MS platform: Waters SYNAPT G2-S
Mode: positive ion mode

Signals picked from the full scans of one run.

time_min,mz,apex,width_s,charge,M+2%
21.39,655.3809,3.0e2,65,-,-
21.45,804.2425,1.4e3,141,-,-
21.45,374.3407,4.7e2,73,-,-
21.45,445.2918,4.5e2,158,-,-
21.45,567.3264,3.7e2,78,-,-
21.45,371.1004,3.6e2,65,-,-
21.45,729.2213,3.2e2,53,-,-
21.51,349.1818,6.3e2,125,-,-
21.51,794.7192,3.8e2,48,-,-
21.51,235.1804,3.6e2,37,-,-
21.51,357.2392,3.5e2,60,-,-
21.51,297.2176,3.2e2,133,-,-
21.51,225.1603,3.2e2,60,-,-
21.59,837.2442,9.2e2,37,-,-
21.59,688.2087,9.0e2,28,-,-
21.59,540.4441,4.0e2,211,-,-
21.59,516.5417,3.9e2,40,-,-
21.59,837.7561,3.6e2,40,-,-
21.59,590.4234,3.4e2,52,-,-
21.59,297.0437,2.9e2,32,-,-
21.59,298.3479,2.8e2,24,-,-
21.59,834.7503,2.5e2,44,-,-
21.59,234.0807,2.1e2,53,-,-
21.65,727.2349,7.0e2,61,-,-
21.65,351.0954,6.5e2,33,-,-
21.65,838.2311,5.0e2,52,-,-
21.65,673.3376,4.7e2,178,-,-
21.65,296.2941,3.9e2,206,-,-
21.65,761.3905,3.6e2,60,-,-
21.65,503.3289,3.3e2,52,-,-
21.65,709.4423,3.2e2,45,-,-
21.65,768.7006,3.1e2,33,-,-
21.65,634.4562,2.6e2,37,-,-
21.73,327.2001,9.3e2,77,-,-
21.73,804.2480,7.9e2,52,-,-
21.73,445.2882,5.9e2,48,-,-
21.73,319.1145,4.6e2,70,-,-
21.73,393.2092,4.6e2,48,-,-
21.73,367.1565,3.6e2,68,-,-
21.73,389.2478,3.1e2,32,-,-
21.73,523.5991,3.0e2,28,-,-
21.73,372.0628,2.7e2,20,-,-
21.73,831.6809,2.6e2,40,-,-
21.79,439.1940,5.9e2,130,-,-
21.79,119.0882,5.6e2,45,-,-
21.79,407.3337,4.2e2,93,-,-
21.79,489.3110,4.1e2,48,-,-
21.79,221.1372,3.7e2,70,-,-
21.79,226.1432,3.7e2,85,-,-
21.79,649.4329,3.2e2,52,-,-
21.79,758.5638,2.1e2,40,-,-
21.87,170.1292,5.1e2,90,-,-
21.87,430.0879,4.9e2,133,-,-
21.87,176.1286,3.3e2,113,-,-
21.87,787.6056,3.2e2,33,-,-
21.87,292.1911,3.1e2,17,-,-
21.92,693.1807,7.2e2,32,-,-
21.92,723.5058,6.2e2,92,-,-
21.92,379.1928,5.7e2,101,-,-
21.92,282.0480,4.9e2,53,-,-
21.92,665.4608,4.5e2,24,-,-
21.92,319.2831,3.8e2,97,-,-
21.92,479.2758,3.6e2,48,-,-
21.92,429.2951,2.4e2,28,-,-
21.98,709.1259,5.0e2,73,-,-
21.98,665.4090,4.2e2,25,-,-
21.98,621.3833,3.1e2,37,-,-
21.98,212.1624,3.0e2,28,-,-
21.98,389.3976,2.8e2,32,-,-
22.06,239.1483,4.4e2,57,-,-
22.06,561.3733,4.1e2,85,-,-
22.06,825.7710,3.6e2,28,-,-
22.06,527.2437,3.3e2,85,-,-
22.06,264.1944,2.9e2,24,-,-
22.12,177.1138,5.0e2,40,-,-
22.12,605.3984,4.2e2,45,-,-
22.12,227.2015,4.1e2,40,-,-
22.12,823.7501,3.6e2,20,-,-
22.12,331.1502,3.4e2,25,-,-
22.12,357.0126,3.2e2,24,-,-
22.12,483.1747,2.8e2,45,-,-
22.20,222.1698,6.2e2,146,-,-
22.20,430.2434,3.4e2,73,-,-
22.20,291.9951,3.0e2,45,-,-
22.20,107.0603,2.4e2,20,-,-
22.26,689.2021,7.7e2,44,-,-
22.26,268.2632,7.3e2,32,-,-
22.26,522.5961,6.5e2,158,-,-
22.26,274.1704,3.6e2,173,-,-
22.26,797.7383,3.4e2,57,-,-
22.26,803.6472,3.2e2,52,-,-
22.26,431.0842,2.9e2,52,-,-
22.34,134.0703,3.8e2,37,-,-
22.34,213.2409,3.7e2,57,-,-
22.34,477.3035,3.6e2,33,-,-
22.34,227.1855,3.4e2,48,-,-
22.34,335.1649,2.8e2,28,-,-
22.40,782.1515,1.1e3,48,-,-
22.40,357.0662,7.6e2,80,-,-
22.40,286.3101,7.3e2,153,-,-
22.40,701.4049,6.7e2,20,-,-
22.40,753.2376,4.0e2,85,-,-
22.40,335.1251,3.7e2,35,-,-
22.40,325.2106,3.6e2,37,-,-
22.40,261.1944,3.4e2,93,-,-
22.40,236.2007,3.3e2,40,-,-
22.40,267.9978,3.1e2,37,-,-
22.40,158.1900,2.4e2,20,-,-
22.45,309.2233,5.0e2,20,-,-
22.45,362.3682,4.9e2,45,-,-
22.45,520.3288,4.5e2,37,-,-
22.45,649.4227,3.8e2,40,-,-
22.45,824.7577,3.5e2,28,-,-
22.45,564.3609,3.4e2,28,-,-
22.45,332.2119,3.2e2,105,-,-
22.45,277.1882,3.1e2,28,-,-
22.45,526.4287,2.9e2,61,-,-
22.53,369.3827,9.0e2,198,-,-
22.53,445.2940,4.7e2,32,-,-
22.53,103.9563,3.4e2,28,-,-
22.53,473.3244,3.2e2,32,-,-
22.53,820.7280,2.8e2,44,-,-
22.53,149.0611,2.8e2,37,-,-
22.59,191.0555,4.4e2,347,-,-
22.59,665.4168,4.2e2,77,-,-
22.59,808.7353,4.2e2,108,-,-
22.59,607.3859,3.6e2,48,-,-
22.59,166.1082,3.5e2,77,-,-
22.59,123.0551,3.2e2,37,-,-
22.59,343.0146,3.1e2,21,-,-
22.59,838.2426,2.8e2,32,-,-
22.67,429.2423,8.4e2,28,-,-
22.67,417.0304,5.1e2,52,-,-
22.67,702.4132,5.0e2,50,-,-
22.67,256.9631,4.8e2,65,-,-
22.67,782.1593,4.7e2,21,-,-
22.67,347.3121,4.5e2,65,-,-
22.67,701.4141,4.3e2,32,-,-
22.67,278.1088,3.8e2,50,-,-
22.67,328.2112,3.2e2,25,-,-
22.67,318.2804,3.2e2,37,-,-
22.67,283.2616,2.9e2,37,-,-
22.67,237.0795,2.3e2,33,-,-
22.73,233.1630,3.9e2,77,-,-
22.73,102.9683,3.9e2,113,-,-
22.81,305.1565,1.0e3,113,-,-
22.81,761.3835,4.2e2,80,-,-
22.81,311.2688,3.1e2,44,-,-
22.87,307.2012,4.1e2,60,-,-
22.87,193.1694,3.7e2,52,-,-
22.87,226.1435,3.5e2,110,-,-
22.87,726.2119,3.3e2,37,-,-
22.87,391.3412,3.1e2,60,-,-
22.87,181.1581,2.8e2,64,-,-
22.87,154.1217,2.8e2,25,-,-
22.87,539.1624,2.7e2,32,-,-
22.92,282.0538,6.9e2,37,-,-
22.92,371.2252,5.6e2,41,-,-
22.92,782.7161,4.3e2,88,-,-
22.92,591.3844,3.9e2,113,-,-
22.92,329.1897,3.4e2,32,-,-
22.92,240.9859,3.3e2,28,-,-
22.92,768.7001,3.3e2,41,-,-
22.92,459.2764,3.1e2,33,-,-
22.92,628.4937,2.8e2,40,-,-
23.00,212.1652,4.6e2,68,-,-
23.00,417.0339,4.5e2,73,-,-
23.00,600.4635,4.4e2,37,-,-
23.00,517.3472,4.3e2,25,-,-
23.00,323.1293,3.1e2,77,-,-
23.06,763.2192,1.2e3,28,-,-
23.06,101.0595,4.1e2,25,-,-
23.06,405.2241,3.9e2,65,-,-
23.06,723.5154,3.7e2,28,-,-
23.06,690.1963,3.6e2,73,-,-
23.06,170.1648,3.2e2,24,-,-
23.06,381.2497,3.1e2,57,-,-
23.06,834.7543,3.0e2,32,-,-
23.14,357.0695,5.6e2,45,-,-
23.14,315.1776,4.2e2,118,-,-
23.14,503.3321,3.6e2,57,-,-
23.20,429.2378,1.2e3,68,-,-
23.20,137.0958,4.4e2,20,-,-
23.20,354.2833,4.3e2,97,-,-
23.20,410.1844,4.1e2,88,-,-
23.20,540.4473,3.3e2,33,-,-
23.20,144.9272,3.0e2,90,-,-
23.20,285.2894,2.6e2,37,-,-
23.20,849.4320,2.4e2,32,-,-
23.20,127.1117,2.2e2,33,-,-
23.28,178.8731,6.0e2,73,-,-
23.28,294.9291,4.3e2,52,-,-
23.28,838.7786,3.4e2,48,-,-
23.28,227.1999,3.4e2,88,-,-
23.28,665.4525,3.3e2,48,-,-
23.28,836.7594,3.3e2,53,-,-
23.28,523.3030,3.0e2,52,-,-
23.28,230.1399,3.0e2,45,-,-
23.28,752.2162,2.9e2,48,-,-
23.34,445.2940,5.2e2,40,-,-
23.34,614.1697,4.3e2,45,-,-
23.34,270.3147,3.3e2,73,-,-
23.34,357.2396,3.1e2,93,-,-
23.34,539.1655,3.0e2,37,-,-
23.40,605.4000,3.6e2,28,-,-
23.40,287.1243,3.1e2,110,-,-
23.40,103.9558,2.9e2,40,-,-
23.40,533.3483,2.9e2,37,-,-
23.40,633.1095,2.7e2,44,-,-
23.48,176.1276,3.8e2,37,-,-
23.48,347.3160,3.6e2,37,-,-
23.48,815.6435,3.3e2,105,-,-
23.48,228.1008,3.3e2,77,-,-
23.48,401.2138,3.2e2,45,-,-
23.48,823.7631,3.1e2,40,-,-
23.48,498.2377,3.1e2,65,-,-
23.48,547.3564,3.0e2,60,-,-
23.48,517.3427,2.7e2,37,-,-
23.48,132.0552,2.4e2,32,-,-
23.53,149.0232,1.4e3,133,-,-
23.53,170.1297,4.8e2,20,-,-
23.53,810.7406,4.3e2,61,-,-
23.53,343.0157,3.7e2,45,-,-
23.53,223.0629,3.1e2,90,-,-
23.53,125.0819,2.8e2,28,-,-
23.53,685.4326,2.4e2,28,-,-
23.61,308.1835,1.0e3,65,-,-
23.61,804.2334,7.0e2,28,-,-
23.61,483.2172,6.0e2,170,-,-
23.61,489.0532,4.3e2,170,-,-
23.61,832.6889,4.0e2,45,-,-
23.61,215.1270,3.6e2,45,-,-
23.61,376.2173,2.7e2,41,-,-
23.67,787.6068,5.3e2,45,-,-
23.67,728.2293,4.7e2,105,-,-
23.67,644.4931,3.3e2,52,-,-
23.67,516.5394,3.3e2,48,-,-
23.67,732.5395,2.8e2,41,-,-
23.67,423.1608,2.8e2,60,-,-
23.67,123.0913,2.6e2,57,-,-
23.75,262.1802,5.0e2,45,-,-
23.75,694.1786,4.0e2,110,-,-
23.75,600.4736,3.6e2,45,-,-
23.75,785.2281,3.4e2,52,-,-
23.75,373.2174,3.1e2,65,-,-
23.75,699.4009,2.7e2,117,-,-
23.81,191.0575,4.6e2,40,-,-
23.81,838.2225,3.9e2,57,-,-
23.81,389.1915,3.5e2,48,-,-
23.81,552.6337,3.5e2,20,-,-
23.81,345.1675,3.4e2,85,-,-
23.81,551.4982,3.0e2,57,-,-
23.81,170.1649,2.8e2,28,-,-
23.87,822.7513,5.1e2,73,-,-
23.87,317.1349,4.3e2,37,-,-
23.87,758.5654,3.0e2,45,-,-
23.87,252.1697,2.5e2,20,-,-
23.95,696.4292,3.6e2,41,-,-
23.95,270.3156,3.4e2,41,-,-
23.95,379.1340,3.3e2,41,-,-
23.95,319.1143,3.2e2,37,-,-
24.01,727.2192,7.9e2,53,-,-
24.01,376.3553,4.3e2,113,-,-
24.01,233.1629,3.6e2,32,-,-
24.01,135.1192,3.5e2,48,-,-
24.01,820.7365,3.4e2,73,-,-
24.01,605.3926,3.3e2,33,-,-
24.09,342.0188,7.3e2,73,-,-
24.09,837.2218,6.8e2,45,-,-
24.09,608.3874,4.9e2,37,-,-
24.09,224.1284,3.0e2,57,-,-
24.09,351.1410,3.0e2,20,-,-
24.14,367.1549,4.0e2,33,-,-
24.14,665.4610,3.5e2,24,-,-
24.14,845.6952,3.3e2,28,-,-
24.14,213.2398,3.1e2,25,-,-
24.14,797.7410,2.9e2,52,-,-
24.14,539.1625,2.8e2,45,-,-
24.14,635.4081,2.5e2,45,-,-
24.14,844.6853,2.4e2,25,-,-
24.22,181.1321,4.1e2,24,-,-
24.22,319.2812,4.0e2,73,-,-
24.22,149.0452,3.5e2,28,-,-
24.22,510.3637,2.5e2,28,-,-
24.28,632.1118,3.0e2,81,-,-
24.28,693.4476,2.9e2,52,-,-
24.28,552.6307,2.5e2,28,-,-
24.28,834.7464,2.3e2,32,-,-
24.34,349.3280,3.5e2,32,-,-
24.42,817.6589,4.5e2,25,-,-
24.42,843.6767,3.6e2,32,-,-
24.42,211.1799,3.3e2,32,-,-
24.42,101.0599,3.0e2,33,-,-
24.42,184.1804,2.9e2,28,-,-
24.42,658.5074,2.8e2,32,-,-
24.48,708.1377,5.5e2,57,-,-
24.48,788.6110,3.6e2,33,-,-
24.48,750.5242,2.6e2,21,-,-
24.56,787.6130,3.8e2,21,-,-
24.62,165.1382,2.6e2,25,-,-
24.70,665.4240,3.1e2,28,-,-
